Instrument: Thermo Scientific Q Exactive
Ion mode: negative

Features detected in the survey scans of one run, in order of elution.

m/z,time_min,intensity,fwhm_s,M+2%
147.023,6.69,2.9e4,16,-
309.170,6.70,6.6e4,40,-
147.027,6.70,1.9e4,101,-
255.103,6.71,1.6e4,14,-
209.154,6.72,5.0e4,63,-
297.243,6.72,3.4e4,36,-
222.157,6.72,3.0e4,36,-
375.178,6.72,2.3e4,37,-
355.957,6.72,1.6e4,32,-
137.940,6.72,1.5e4,13,-
253.217,6.73,1.6e4,29,-
118.030,6.74,1.1e5,237,-
269.212,6.74,2.9e4,44,-
207.139,6.74,1.7e4,45,-
95.010,6.74,4.1e4,10,-
119.058,6.74,2.7e4,10,-
126.951,6.74,2.1e4,5,-
155.064,6.74,2.0e4,5,-
464.178,6.74,2.0e4,17,-
154.062,6.74,1.6e4,29,-
223.133,6.75,2.4e4,88,-
181.134,6.75,2.1e4,69,-
377.158,6.76,2.1e4,33,-
358.176,6.76,1.7e4,21,-
209.067,6.76,1.6e4,35,-
179.071,6.77,1.8e4,58,-
135.045,6.78,7.6e4,3,-
234.150,6.78,2.4e4,48,-
231.044,6.78,1.8e4,30,-
164.021,6.78,1.8e4,147,-
353.216,6.78,2.7e4,43,-
293.999,6.78,2.1e4,47,-
96.009,6.79,1.0e5,197,-
293.017,6.79,4.3e4,7,-
226.144,6.79,1.6e4,69,-
378.152,6.79,2.7e4,29,-
120.045,6.81,2.0e4,49,-
225.911,6.81,2.0e4,45,-
149.024,6.81,9.7e4,53,-
135.045,6.82,7.5e4,4,-
299.259,6.82,1.6e4,18,-
253.123,6.83,1.6e4,7,-
295.182,6.84,7.1e4,36,-
81.045,6.84,6.6e4,231,-
120.988,6.84,2.6e4,4,-
271.228,6.84,2.4e4,28,-
118.976,6.84,2.3e4,4,-
126.860,6.84,2.0e4,4,-
159.939,6.84,1.8e4,48,-
157.061,6.84,1.8e4,20,-
324.181,6.85,2.7e4,34,-
293.332,6.85,2.1e4,4,-
109.015,6.85,1.8e4,69,-
234.158,6.85,1.7e4,159,-
293.340,6.85,2.3e4,12,-
278.997,6.86,2.0e4,13,-
253.144,6.86,1.7e4,15,-
257.052,6.87,1.1e5,64,-
293.015,6.87,4.3e4,7,-
146.909,6.87,2.5e4,16,-
126.859,6.87,2.4e4,42,-
299.201,6.87,1.9e4,42,-
325.184,6.87,1.6e4,7,-
231.943,6.87,6.0e4,47,-
162.940,6.87,3.8e4,75,-
387.177,6.88,1.7e4,19,-
92.025,6.89,1.0e5,195,-
135.045,6.89,7.9e4,6,-
248.973,6.89,5.3e4,70,-
352.212,6.89,1.2e5,45,-
106.041,6.90,1.1e5,11,-
291.040,6.90,1.0e5,54,-
355.187,6.90,3.5e4,43,-
167.071,6.90,3.4e4,62,-
91.030,6.90,3.1e4,181,-
107.036,6.90,1.6e4,21,-
289.902,6.91,1.7e4,44,-
164.035,6.91,4.7e4,35,-
293.334,6.91,2.4e4,10,-
304.085,6.91,1.9e4,59,-
316.921,6.92,2.0e4,35,-
195.041,6.92,7.0e4,61,-
210.150,6.92,2.3e4,37,-
253.087,6.92,1.7e4,14,-
392.291,6.92,1.6e4,21,-
213.149,6.94,2.7e4,23,-
290.176,6.94,2.6e4,38,-
268.155,6.95,2.8e4,14,-
95.011,6.95,2.5e4,3,-
274.181,6.96,3.2e4,51,-
220.178,6.96,3.8e4,175,-
202.999,6.96,2.6e4,78,-
135.045,6.97,7.3e4,3,-
163.896,6.97,1.8e4,11,-
163.076,6.97,1.7e4,21,-
145.048,6.98,9.9e4,34,-
241.046,6.99,6.9e4,64,-
126.950,6.99,2.2e4,44,-
236.165,7.00,3.0e4,22,-
346.259,7.00,2.8e4,40,-
294.040,7.00,2.5e4,39,-
316.035,7.00,8.0e4,55,-
235.121,7.00,4.7e4,42,-
209.165,7.00,2.5e4,28,-
186.958,7.00,2.0e4,41,-
356.011,7.00,1.8e4,22,-
165.894,7.01,1.6e4,29,-
391.287,7.02,5.3e4,53,-
157.061,7.02,1.7e4,2,-
95.012,7.02,2.6e4,7,-
82.041,7.02,1.7e4,42,-
123.988,7.02,1.6e4,15,-
127.026,7.03,2.1e4,42,-
196.018,7.03,1.9e4,13,-
315.253,7.04,1.9e4,7,-
185.963,7.04,1.8e4,28,-
199.134,7.04,3.7e4,19,-
293.015,7.04,3.5e4,11,-
84.028,7.04,2.3e4,54,-
222.107,7.04,1.6e4,155,-
159.009,7.06,6.7e4,92,-
213.088,7.06,3.7e4,15,-
288.040,7.06,2.1e4,27,-
338.041,7.06,4.8e4,28,-
103.981,7.06,3.1e4,21,-
396.348,7.06,1.8e4,34,-
94.951,7.07,3.7e4,3,-
140.964,7.07,2.3e4,3,-
135.045,7.08,7.7e4,3,-
95.012,7.08,2.8e4,6,-
119.025,7.08,2.8e4,19,-
120.988,7.09,3.7e4,3,-
118.976,7.09,2.4e4,3,-
159.056,7.09,2.2e4,21,-
268.130,7.09,2.1e4,73,-
167.038,7.09,1.8e4,65,-
180.030,7.10,2.0e4,22,-
194.940,7.10,1.9e4,43,-
183.066,7.10,1.8e4,20,-
187.097,7.10,1.5e4,77,-
390.177,7.11,2.4e4,35,-
326.197,7.11,7.3e4,7,-
328.184,7.11,3.0e4,5,-
252.930,7.11,2.0e4,21,-
167.035,7.11,2.0e4,40,-
292.192,7.11,1.5e4,5,-
171.077,7.12,3.8e4,14,-
308.186,7.12,2.5e4,18,-
170.028,7.12,1.6e4,64,-
187.134,7.13,2.6e4,10,-
114.019,7.13,7.4e4,35,-
185.118,7.13,4.2e4,16,-
362.291,7.13,2.3e4,6,-
150.019,7.13,2.0e4,42,-
279.029,7.14,5.1e4,14,-
236.177,7.14,2.5e4,9,-
314.172,7.14,2.1e4,6,-
145.040,7.15,7.1e4,29,-
295.202,7.15,6.8e4,6,-
350.058,7.15,6.2e4,5,-
419.193,7.15,3.8e4,5,-
215.067,7.15,1.7e4,2,-
136.040,7.15,7.2e4,17,-
112.999,7.15,6.3e4,10,-
198.113,7.15,5.4e4,6,-
168.103,7.15,3.1e4,10,-
200.104,7.15,2.4e4,11,-
256.051,7.15,2.3e4,7,-
199.022,7.15,1.8e4,4,-
200.986,7.15,1.7e4,3,-
136.015,7.16,9.2e4,13,-
205.054,7.16,1.6e4,3,-
350.041,7.16,6.9e4,4,-
329.038,7.16,4.2e4,5,-
173.118,7.16,3.0e4,8,-
354.086,7.16,2.6e4,12,-
113.035,7.17,6.6e4,63,-
161.035,7.17,6.2e4,13,-
351.111,7.17,4.1e4,7,-
287.045,7.17,3.5e4,5,-
268.049,7.17,2.5e4,10,-
395.033,7.17,2.1e4,2,-
243.098,7.17,2.1e4,3,-
331.126,7.17,2.0e4,149,-
240.062,7.17,1.6e4,2,-
365.014,7.18,4.5e4,4,-
323.116,7.18,4.0e4,7,-
341.041,7.18,3.7e4,11,-
256.040,7.18,3.7e4,5,-
120.987,7.18,3.4e4,5,-
201.034,7.18,3.0e4,5,-
253.075,7.18,2.4e4,9,-
170.093,7.18,2.3e4,10,-
323.197,7.18,2.1e4,5,-
159.042,7.18,1.9e4,15,-
227.103,7.18,1.7e4,20,-
207.069,7.18,1.7e4,6,-
346.046,7.18,1.1e5,3,-
217.011,7.18,9.7e4,8,-
261.055,7.18,9.7e4,4,-
169.061,7.18,9.5e4,21,-
157.087,7.18,9.1e4,31,-
177.040,7.18,8.8e4,9,-
283.050,7.18,8.0e4,3,-
151.051,7.18,6.9e4,18,-
213.051,7.18,5.4e4,11,-
284.125,7.18,4.9e4,4,-
171.066,7.18,4.6e4,14,-
406.167,7.18,4.2e4,4,-
227.067,7.18,3.7e4,5,-
332.038,7.18,3.6e4,4,-
493.081,7.18,3.6e4,5,-
233.024,7.18,3.2e4,7,-
126.056,7.18,3.1e4,39,-
514.284,7.18,2.4e4,2,-
225.051,7.18,2.2e4,12,-
228.099,7.18,2.2e4,3,-
154.087,7.18,2.1e4,24,-
186.088,7.18,2.1e4,5,-
323.022,7.18,2.0e4,3,-
168.077,7.18,2.0e4,5,-
199.072,7.18,2.0e4,4,-
199.097,7.18,1.9e4,8,-
401.301,7.19,8.7e4,4,-
123.056,7.19,8.2e4,225,-
215.061,7.19,7.3e4,5,-
222.052,7.19,6.6e4,6,-
122.024,7.19,5.3e4,86,-
235.072,7.19,4.9e4,6,-
474.075,7.19,4.7e4,4,-
183.102,7.19,4.2e4,9,-
112.040,7.19,4.1e4,27,-
255.141,7.19,4.1e4,3,-
270.109,7.19,4.1e4,4,-
259.039,7.19,4.1e4,5,-
226.047,7.19,3.9e4,7,-
84.009,7.19,3.7e4,7,-
300.156,7.19,3.3e4,4,-
319.027,7.19,3.3e4,3,-
321.051,7.19,3.3e4,24,-
365.117,7.19,3.2e4,5,-
159.102,7.19,3.0e4,11,-
182.057,7.19,2.8e4,8,-
141.030,7.19,2.7e4,16,-
309.101,7.19,2.6e4,5,-
160.040,7.19,2.5e4,7,-
290.045,7.19,2.4e4,3,-
214.145,7.19,2.3e4,4,-
290.063,7.19,2.3e4,3,-
225.999,7.19,2.2e4,12,-
164.046,7.19,2.0e4,33,-
155.046,7.19,2.0e4,13,-
233.104,7.19,1.8e4,3,-
341.281,7.19,1.8e4,2,-
190.014,7.19,1.7e4,3,-
94.004,7.19,1.7e4,8,-
269.125,7.19,1.6e4,3,-
214.029,7.20,9.7e4,7,-
137.024,7.20,9.6e4,12,-
325.165,7.20,8.2e4,6,-
225.062,7.20,7.6e4,6,-
139.015,7.20,7.2e4,11,-
117.055,7.20,7.2e4,6,-
167.119,7.20,6.8e4,4,-
180.077,7.20,6.0e4,8,-
201.088,7.20,5.7e4,5,-
287.063,7.20,4.9e4,25,-
206.009,7.20,3.6e4,10,-
127.051,7.20,3.5e4,19,-
305.038,7.20,3.2e4,5,-
208.145,7.20,3.1e4,5,-
203.049,7.20,3.1e4,5,-
342.192,7.20,3.1e4,4,-
184.072,7.20,3.0e4,8,-
186.077,7.20,2.9e4,26,-
488.091,7.20,2.8e4,13,-
162.030,7.20,2.4e4,30,-
181.053,7.20,2.4e4,10,-
198.088,7.20,2.2e4,14,-
229.083,7.20,2.1e4,2,-
185.056,7.20,2.0e4,3,-
167.082,7.20,1.7e4,3,-
236.026,7.20,1.7e4,5,-
212.093,7.20,1.7e4,3,-
93.034,7.20,1.1e5,84,-
71.013,7.20,1.0e5,85,-
295.085,7.20,9.3e4,8,-
134.973,7.20,7.4e4,70,-
251.037,7.20,6.4e4,3,-
115.999,7.20,6.3e4,9,-
159.066,7.20,5.0e4,14,-
163.025,7.20,4.0e4,14,-
154.025,7.20,3.4e4,8,-
157.050,7.20,3.3e4,25,-
121.040,7.20,2.5e4,33,-
139.026,7.20,2.4e4,5,-
201.077,7.20,2.2e4,4,-
187.061,7.20,2.0e4,13,-
249.018,7.20,2.0e4,6,-
286.050,7.20,1.9e4,8,-
379.223,7.20,1.8e4,3,-
198.839,7.20,1.6e4,6,-
187.072,7.20,1.6e4,6,-
84.020,7.21,6.6e4,11,-
212.067,7.21,5.9e4,7,-
242.103,7.21,5.4e4,8,-
263.063,7.21,4.6e4,6,-
263.034,7.21,3.0e4,7,-
138.031,7.21,2.5e4,29,-
334.046,7.21,2.5e4,5,-
247.039,7.21,2.2e4,14,-
305.056,7.21,2.0e4,16,-
157.061,7.21,2.0e4,11,-
181.025,7.21,1.6e4,9,-
430.389,7.22,7.8e4,6,-
248.034,7.22,7.2e4,37,-
197.093,7.22,7.0e4,29,-
83.036,7.22,5.7e4,6,-
154.062,7.22,4.8e4,9,-
170.057,7.22,4.0e4,6,-
154.098,7.22,3.0e4,7,-
362.127,7.22,2.2e4,8,-
164.997,7.22,2.1e4,8,-
167.038,7.22,2.0e4,19,-
320.066,7.22,2.0e4,4,-
223.046,7.22,1.8e4,2,-
145.051,7.22,5.5e4,13,-
283.027,7.22,5.3e4,4,-
402.358,7.22,4.9e4,5,-
173.045,7.22,4.6e4,9,-
247.050,7.22,4.5e4,6,-
422.148,7.22,3.7e4,9,-
155.021,7.22,2.7e4,23,-
156.965,7.22,2.5e4,76,-
130.014,7.22,2.3e4,18,-
88.048,7.22,1.9e4,151,-
208.934,7.23,5.8e4,13,-
134.894,7.23,5.7e4,8,-
158.082,7.23,3.4e4,10,-
178.962,7.23,2.6e4,20,-
200.031,7.23,2.6e4,5,-
144.030,7.23,1.9e4,9,-
425.123,7.23,7.4e4,9,-
193.108,7.23,4.4e4,8,-
298.060,7.23,4.1e4,11,-
275.063,7.23,3.9e4,8,-
170.082,7.23,3.6e4,16,-
250.981,7.23,3.6e4,8,-
98.956,7.23,1.7e4,17,-
95.010,7.24,5.4e4,9,-
100.985,7.24,3.0e4,13,-
156.041,7.24,2.6e4,11,-
210.931,7.24,2.3e4,33,-
261.134,7.24,1.8e4,5,-
136.891,7.24,1.7e4,5,-
146.998,7.25,5.4e4,5,-
103.003,7.25,5.2e4,20,-
188.905,7.25,2.7e4,97,-
209.993,7.25,2.5e4,6,-
153.067,7.25,2.4e4,51,-
180.991,7.25,2.1e4,24,-
162.042,7.25,1.7e4,8,-
260.063,7.25,1.6e4,6,-
225.169,7.25,6.0e4,11,-
180.926,7.25,5.0e4,63,-
248.176,7.25,2.8e4,9,-
341.102,7.25,1.8e4,12,-
172.098,7.25,1.7e4,12,-
135.031,7.26,1.2e5,11,-
287.161,7.26,4.2e4,10,-
182.988,7.26,4.1e4,108,-
118.942,7.26,1.6e4,5,-
73.009,7.27,1.8e4,21,-
262.929,7.27,1.5e4,6,-
166.983,7.28,1.2e5,107,-
198.965,7.28,2.1e4,78,-
78.959,7.28,1.7e4,48,-
168.066,7.28,2.4e4,69,-
234.158,7.28,1.6e4,3,-
141.070,7.29,7.9e4,7,-
227.005,7.29,3.8e4,112,-
119.058,7.29,3.4e4,13,-
155.063,7.29,3.0e4,13,-
306.076,7.29,1.8e4,21,-
327.086,7.30,4.2e4,23,-
146.046,7.30,1.8e4,8,-
191.019,7.30,1.6e4,32,-
133.014,7.31,2.3e4,48,-
136.991,7.32,7.0e4,292,-
166.051,7.32,4.6e4,415,-
104.035,7.32,1.6e4,25,-
74.024,7.34,2.7e4,18,-
119.059,7.34,3.3e4,5,-
155.064,7.34,3.0e4,5,-
156.944,7.34,1.8e4,64,-
95.011,7.35,3.5e4,5,-
94.951,7.35,4.0e4,8,-
144.066,7.35,3.9e4,30,-
118.975,7.35,3.4e4,21,-
278.997,7.35,2.4e4,66,-
